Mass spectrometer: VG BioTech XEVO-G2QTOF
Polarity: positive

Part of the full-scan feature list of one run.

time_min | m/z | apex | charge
14.39 | 128.973 | 1.2e2 | -
14.40 | 164.946 | 2.1e2 | -
14.40 | 186.980 | 2.0e2 | -
14.43 | 131.967 | 1.4e2 | -
14.43 | 131.934 | 1.3e2 | -
14.44 | 89.939 | 1.7e2 | -
14.44 | 223.064 | 1.4e2 | -
14.44 | 153.955 | 1.3e2 | -
14.45 | 154.969 | 1.4e2 | -
14.45 | 161.969 | 1.9e2 | -
14.45 | 133.951 | 1.5e2 | -
14.46 | 187.965 | 1.5e2 | -
14.46 | 112.955 | 1.2e2 | -
14.47 | 97.967 | 2.2e2 | -
14.47 | 171.992 | 2.5e2 | -
14.47 | 164.950 | 1.3e2 | -
14.48 | 147.928 | 1.7e2 | -
14.49 | 146.935 | 2.4e2 | -
14.49 | 146.938 | 2.6e2 | -
14.50 | 96.960 | 2.5e2 | -
14.50 | 114.972 | 1.4e2 | -
14.51 | 159.971 | 3.4e2 | -
14.51 | 142.966 | 2.2e2 | -
14.51 | 128.971 | 1.2e2 | -
14.51 | 154.969 | 2.3e2 | -
14.51 | 111.019 | 1.1e2 | -
14.53 | 156.967 | 2.6e2 | -
14.53 | 159.963 | 3.7e2 | -
14.53 | 169.975 | 2.0e2 | -
14.53 | 147.931 | 1.3e2 | -
14.54 | 184.990 | 2.7e2 | -
14.54 | 97.966 | 1.8e2 | -
14.55 | 136.953 | 2.9e2 | -
14.55 | 164.948 | 2.2e2 | -
14.55 | 140.999 | 1.5e2 | -
14.57 | 145.952 | 1.7e2 | -
14.57 | 149.930 | 1.3e2 | -
14.58 | 156.963 | 2.4e2 | -
14.58 | 208.946 | 1.7e2 | -
14.58 | 130.008 | 1.7e2 | -
14.58 | 133.949 | 1.3e2 | -
14.59 | 164.945 | 2.2e2 | -
14.59 | 161.972 | 1.8e2 | -
14.60 | 159.958 | 2.2e2 | -
14.60 | 195.918 | 1.3e2 | -
14.60 | 263.862 | 1.3e2 | -
14.62 | 106.992 | 1.4e2 | -
14.62 | 142.958 | 2.7e2 | -
14.62 | 186.981 | 1.9e2 | -
14.64 | 154.969 | 1.4e2 | -
14.64 | 158.007 | 1.4e2 | -
14.64 | 89.939 | 1.1e2 | -
14.64 | 100.933 | 1.1e2 | -
14.64 | 117.937 | 4.1e2 | -
14.64 | 199.989 | 1.3e2 | -
14.64 | 153.956 | 1.1e2 | -
14.65 | 223.063 | 1.3e2 | -
14.65 | 140.993 | 1.2e2 | -
14.66 | 241.886 | 1.4e2 | -
14.66 | 281.050 | 1.2e2 | -
14.67 | 142.963 | 2.7e2 | -
14.68 | 156.966 | 2.7e2 | -
14.68 | 146.936 | 2.3e2 | -
14.68 | 258.893 | 1.6e2 | -
14.68 | 303.884 | 1.6e2 | -
14.69 | 97.969 | 3.4e2 | -
14.69 | 154.968 | 1.4e2 | -
14.69 | 171.988 | 1.3e2 | -
14.69 | 149.930 | 1.6e2 | -
14.72 | 163.966 | 1.3e2 | -
14.73 | 182.982 | 4.1e2 | -
14.73 | 164.945 | 1.5e2 | -
14.73 | 128.970 | 1.2e2 | -
14.73 | 96.963 | 1.9e2 | -
14.73 | 148.976 | 1.7e2 | -
14.73 | 136.949 | 1.2e2 | -
14.74 | 184.986 | 3.4e2 | -
14.74 | 182.965 | 1.9e2 | -
14.74 | 160.966 | 1.8e2 | -
14.74 | 130.006 | 1.7e2 | -
14.76 | 158.002 | 2.6e2 | -
14.77 | 133.946 | 1.2e2 | -
14.78 | 147.933 | 1.6e2 | -
14.78 | 102.012 | 1.4e2 | -
14.78 | 275.889 | 1.3e2 | -
14.78 | 154.969 | 1.3e2 | -
14.79 | 153.126 | 1.7e2 | -
14.79 | 258.889 | 1.6e2 | -
14.80 | 117.931 | 3.3e2 | -
14.80 | 116.947 | 1.3e2 | -
14.80 | 100.930 | 1.2e2 | -
14.81 | 171.992 | 2.2e2 | -
14.81 | 156.975 | 1.2e2 | -
14.82 | 161.969 | 1.9e2 | -
14.82 | 133.951 | 1.2e2 | -
14.82 | 89.939 | 1.1e2 | -
14.83 | 146.936 | 1.9e2 | -
14.83 | 129.952 | 1.8e2 | -
14.84 | 154.995 | 1.3e2 | -
14.87 | 142.964 | 2.4e2 | -
